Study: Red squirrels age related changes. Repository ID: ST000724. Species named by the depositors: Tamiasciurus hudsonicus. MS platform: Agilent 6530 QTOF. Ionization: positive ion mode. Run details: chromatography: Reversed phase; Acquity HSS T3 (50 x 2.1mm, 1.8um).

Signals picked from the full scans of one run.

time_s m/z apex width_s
218 595.282 3.1e4 4
218 231.171 3.4e4 8
221 409.188 5.1e4 6
221 205.098 1.8e6 7
221 188.071 7.8e5 7
221 189.069 5.5e5 7
221 207.219 7.6e4 5
221 411.182 6.1e4 6
222 227.079 3.4e4 8
230 215.096 2.4e4 5
234 157.083 5.9e4 5
237 399.236 5.6e4 7
237 220.120 2.5e5 4
240 185.128 3.2e4 6
240 207.110 2.6e4 7
246 261.150 4.2e4 4
246 391.220 3.1e4 4
252 247.144 8.4e4 6
256 320.855 2.5e4 5
258 253.143 2.6e4 5
259 181.072 1.4e5 6
268 157.084 1.1e5 5
268 135.102 3.0e4 5
269 147.057 3.0e4 5
275 136.074 2.6e5 6
275 114.092 6.3e5 5
275 227.176 1.9e5 5
275 249.158 8.6e4 5
280 246.170 3.1e4 6
283 261.145 4.0e4 7
287 333.707 2.7e4 4
291 351.526 2.5e5 4
291 526.784 6.4e4 4
296 202.048 7.1e4 7
296 180.066 5.2e4 7
298 149.023 7.1e4 9
298 189.016 4.1e4 8
302 379.220 3.8e4 4
303 358.209 3.9e4 4
320 244.665 1.5e5 4
320 265.119 7.2e4 5
320 287.101 3.9e4 5
321 263.118 3.8e4 3
328 121.051 1.3e6 6
328 139.062 1.2e6 6
339 414.743 4.8e4 4
343 197.131 2.8e4 5
348 448.734 3.3e4 4
360 195.090 4.2e5 5
366 500.267 3.0e4 4
366 375.453 3.0e4 4
369 378.209 3.2e4 9
381 415.197 2.9e4 4
389 510.305 3.1e5 4
389 255.656 5.6e4 4
389 421.257 4.5e4 4
389 90.056 3.9e4 5
392 299.172 4.8e4 4
398 254.060 8.2e4 5
398 276.042 5.8e4 5
400 334.691 3.7e5 4
402 379.204 3.7e4 7
404 371.680 1.1e5 4
406 245.187 1.3e5 5
407 197.116 8.3e4 5
413 366.207 2.5e4 5
416 290.140 1.3e5 5
427 352.866 7.2e4 4
448 501.252 5.9e4 5
460 359.527 3.4e4 5
484 393.211 2.8e4 4
485 279.171 4.7e4 5
486 506.280 3.0e4 5
486 506.030 2.7e4 5
494 348.191 3.6e4 5
494 260.679 2.5e4 4
495 354.195 1.6e5 5
495 530.787 9.2e4 4
506 549.788 8.8e4 5
515 176.071 6.1e4 6
519 329.140 5.9e5 5
519 715.275 3.8e5 5
519 369.132 2.0e5 5
519 285.149 1.6e5 5
519 267.139 9.2e4 5
519 364.176 8.8e4 5
519 712.263 4.0e4 5
519 239.143 3.6e4 6
520 283.134 2.9e5 5
520 311.129 2.6e5 5
520 343.155 4.7e4 5
521 421.892 3.6e4 4
521 492.280 2.9e4 4
524 318.053 6.6e4 4
524 296.071 4.0e4 5
530 527.780 2.6e4 5
536 531.757 3.4e4 4
544 331.155 6.6e4 5
544 303.160 4.4e4 5
544 371.147 3.2e4 4
559 768.849 1.4e5 4
559 520.229 3.2e4 4
559 779.840 2.8e4 4
565 475.272 8.2e4 5
578 733.331 3.5e4 4
583 286.202 6.9e4 5
609 404.556 6.5e5 5
609 606.331 4.0e5 5
609 398.553 3.2e4 5
609 617.320 2.6e4 4
614 163.133 2.9e4 5
614 185.115 9.6e4 5
617 375.890 3.6e4 4
619 452.738 3.8e4 7
623 471.738 5.2e4 5
636 190.086 3.1e4 5
648 233.079 4.0e4 5
657 453.707 2.8e4 4
668 223.094 2.7e4 7
673 481.266 4.6e4 6
677 613.804 5.4e4 5
677 613.554 3.9e4 5
681 456.258 1.9e5 5
681 683.882 3.4e4 5
684 531.771 4.1e4 6
684 531.520 3.7e4 6
713 288.218 5.3e4 5
718 528.280 6.2e5 4
718 539.270 4.0e4 4
718 365.172 3.1e4 5
720 211.097 3.9e4 5
726 643.320 5.0e4 5
731 333.145 2.7e4 5
733 354.128 2.4e4 5
737 231.064 2.7e5 5
737 149.024 1.2e5 5
737 209.081 8.2e4 5
737 167.034 3.1e4 6
760 596.007 4.2e4 6
771 723.027 6.7e4 5
781 718.866 5.8e4 5
783 605.833 4.1e4 4
794 254.140 6.0e4 6
794 219.102 5.0e4 5
794 259.095 1.2e5 6
795 245.116 6.6e4 5
795 240.160 6.5e4 5
819 631.010 7.5e4 5
835 225.111 3.1e4 5
842 363.217 4.4e4 5
848 314.232 4.9e4 5
888 213.146 3.1e4 7
922 273.111 4.1e4 5
922 268.155 2.8e4 5
929 585.272 9.0e4 5
930 316.249 1.0e5 5
930 259.131 2.6e4 5
930 254.176 2.4e4 5
933 345.137 3.0e4 5
943 179.107 4.9e4 6
946 352.043 3.7e4 5
953 263.090 8.8e4 5
953 223.098 7.6e4 5
957 231.102 7.7e4 5
957 253.084 4.0e4 5
960 244.191 2.9e4 5
960 266.173 4.4e4 5
961 167.086 7.6e4 5
961 265.084 7.3e4 5
978 282.205 2.4e4 6
978 228.197 2.8e4 6
981 349.200 5.0e4 4
981 271.095 1.1e5 5
981 167.034 4.6e4 5
981 249.113 2.8e4 6
981 149.024 2.7e4 5
995 349.200 1.3e5 6
1004 349.200 8.1e4 5
1012 141.959 4.0e4 600
1045 121.051 3.9e4 10
1051 922.010 2.7e4 4
1052 195.102 2.6e5 6
1052 167.070 3.1e4 6
1062 353.231 6.4e4 5
1065 458.218 2.4e4 5
1065 436.236 2.4e4 4
1071 353.231 1.0e5 5
1071 331.249 3.1e4 5
1072 230.248 2.9e4 6
1077 286.145 1.7e5 5
1077 308.127 3.3e4 6
1082 368.281 2.6e4 5
1087 344.280 3.8e4 5
1089 239.162 3.7e4 5
1092 353.231 3.2e4 5
1099 337.106 3.0e5 5
1099 149.060 4.1e4 5
1110 633.256 4.6e4 5
1115 302.216 3.3e4 5
1116 437.195 8.0e4 5
1116 415.213 3.7e4 5
1125 583.255 5.2e4 5
1133 291.121 1.0e5 5
1133 251.129 8.9e4 5
1137 287.127 5.7e4 5
1137 167.033 2.6e4 4
1140 353.231 1.6e5 7
1140 331.249 3.2e4 7
1147 466.317 3.0e4 5
1150 370.295 4.1e4 5
1181 445.332 6.6e4 5
1181 503.335 4.7e4 5
1182 359.220 2.8e4 6
1186 331.189 3.2e4 5
1188 84.960 3.3e4 493
1189 125.987 8.9e4 600
1191 349.061 3.0e4 4
1194 616.253 3.0e4 5
1200 536.336 3.0e4 5
1200 301.144 1.2e5 4
1200 167.033 3.5e4 5
1200 279.161 3.0e4 5
1201 781.487 3.7e4 4
1202 481.354 5.1e5 5
1202 503.336 2.0e5 5
1202 983.680 1.3e5 4
1202 565.306 2.5e4 6
1211 437.721 4.2e4 6
1212 895.392 3.4e4 9
1212 623.266 3.7e4 6
1212 317.129 3.3e4 4
1212 901.410 2.9e4 8
1213 873.414 3.9e5 7
1213 576.294 6.8e4 5
1213 611.238 4.0e4 6
1213 610.232 3.1e4 6
1213 859.427 2.6e4 7
1213 888.378 8.0e4 6
1213 879.430 5.3e4 8
1214 167.048 3.8e6 4
1214 279.174 3.4e6 4
1214 579.304 2.8e6 6
1214 301.156 2.7e6 4
1214 149.037 2.7e6 4
1214 601.285 2.8e5 6
1214 579.507 2.1e5 5
1214 71.097 2.0e5 4
1214 113.146 1.9e5 4
1214 889.384 1.3e5 6
1214 57.081 7.3e4 4
1218 298.137 4.1e4 4
1219 629.339 4.3e4 5
1220 335.221 8.9e5 5
1220 295.229 1.1e5 5
1220 313.239 8.1e4 5
1220 330.266 7.0e4 6
1220 277.218 4.6e4 5
1220 531.222 4.0e4 5
1220 463.235 3.5e4 5
1220 635.355 3.3e4 5
1224 305.137 4.0e4 4
1226 141.959 2.9e4 10
1227 84.961 3.1e4 10
1230 432.448 1.6e5 2
1230 472.460 1.1e5 2
1230 414.428 9.8e4 2
1237 365.137 6.6e4 8
1242 141.959 3.0e4 44
1243 300.291 5.4e4 5
1247 84.960 3.4e4 96
1248 125.987 9.0e4 59
1248 301.142 1.2e5 5
1248 279.160 2.9e4 5
1252 450.323 5.4e4 5
1253 335.127 4.7e4 4
1253 472.304 2.8e4 4
1258 301.142 1.1e5 5
1258 279.160 2.5e4 5
1258 373.236 3.3e4 6
1266 378.242 2.6e4 5
1267 277.217 2.6e4 5
1267 317.210 4.7e4 5
1269 424.343 8.3e4 4
1270 373.235 2.8e4 4
1278 339.251 8.4e4 4
1278 373.236 3.4e4 4
1281 341.211 2.9e4 5
1285 400.343 7.6e4 4
1285 468.309 3.2e4 4
1292 295.226 3.9e4 4
1293 317.210 8.5e4 4
1293 398.364 2.7e4 4
1295 426.358 1.0e5 4
1295 335.198 3.4e4 3
1296 319.225 8.7e5 4
1296 279.232 6.7e5 4
1299 468.310 2.4e5 4
1299 490.292 1.3e5 4
1299 315.158 3.2e4 4
1302 341.210 4.6e4 4
1303 335.220 6.2e4 4
1303 357.279 4.7e4 3
1303 304.236 2.8e4 5
1304 494.324 3.5e4 4
1304 349.235 5.3e4 4
1307 309.205 2.1e5 4
1307 199.169 2.4e4 4
1308 327.233 3.3e4 11
1309 518.325 6.8e4 5
1309 357.279 5.6e4 4
1309 415.285 4.1e4 3
1309 540.307 3.6e4 6
1310 343.225 3.6e5 6
1310 367.225 9.4e4 10
1310 380.256 6.6e4 4
1310 542.325 1.2e5 3
1310 564.307 6.6e4 3
1311 473.252 2.9e4 3
1311 400.378 2.6e4 4
1313 321.240 3.3e4 9
1313 428.373 3.1e4 3
1314 494.326 3.1e5 4
1314 516.308 2.0e5 4
1314 266.640 3.2e4 4
1317 303.233 2.4e5 3
1317 345.241 1.2e5 5
1317 305.248 6.2e4 5
1317 285.222 2.7e4 3
1317 477.321 2.6e4 3
1318 369.241 8.9e4 4
1318 431.316 4.2e4 3
1318 329.248 3.0e4 5
1319 319.225 3.4e4 4
1321 520.341 7.9e5 3
1321 542.323 3.4e5 3
1321 279.647 6.7e4 3
1322 544.341 2.8e5 3
1322 482.325 1.3e5 3
1322 566.323 1.2e5 4
1322 504.308 6.6e4 4
1322 291.647 2.6e4 4
1323 568.338 4.2e4 3
1323 478.294 3.8e4 3
1324 502.294 5.4e4 3
1326 429.319 8.6e4 4
1326 321.241 9.4e4 3
1326 355.226 2.8e4 3
1327 473.346 1.1e5 4
1327 279.648 9.3e4 4
1327 517.371 5.6e4 5
1328 542.323 5.4e5 4
1328 539.313 6.1e4 4
1329 520.341 2.6e6 4
1329 551.313 2.6e4 4
1329 544.340 8.1e5 4
1329 566.322 1.2e5 4
1329 568.339 1.1e5 4
1330 353.173 2.7e5 4
1330 331.191 2.2e5 3
1330 478.295 1.0e5 3
1330 683.355 5.3e4 2
1330 249.112 3.1e4 3
1330 997.625 2.5e4 4
1331 502.295 8.7e4 3
1331 526.295 3.6e4 3
1331 496.341 1.6e6 4
1331 991.674 2.6e5 2
1332 518.324 3.8e5 4
1332 515.313 2.8e4 3
1332 267.648 6.5e4 4
1333 333.241 4.3e4 3
1333 508.340 2.9e4 4
1334 715.338 3.7e4 3
1334 546.357 6.0e4 4
1335 747.320 7.7e5 3
1335 385.155 7.1e5 3
1335 251.047 5.5e5 3
1335 725.338 4.0e4 3
1335 408.231 3.3e4 4
1335 186.027 2.6e4 3
1335 165.514 2.4e4 3
1335 363.173 3.2e4 3
1336 683.408 1.2e5 2
1336 125.986 5.9e4 6
1336 357.240 3.9e4 5
1336 381.241 3.0e4 3
1336 84.960 2.4e4 6
1336 143.959 2.4e4 6
1336 321.241 2.9e5 2
1336 281.247 5.6e4 2
1336 299.258 4.3e4 2
1337 518.323 6.3e5 7
1337 515.313 8.2e4 6
1337 267.648 7.1e4 3
1337 570.355 3.3e4 3
1337 524.303 3.2e4 4
1338 762.978 4.1e4 5
1338 496.341 3.7e6 5
1339 991.675 2.9e6 3
1340 454.293 3.9e4 4
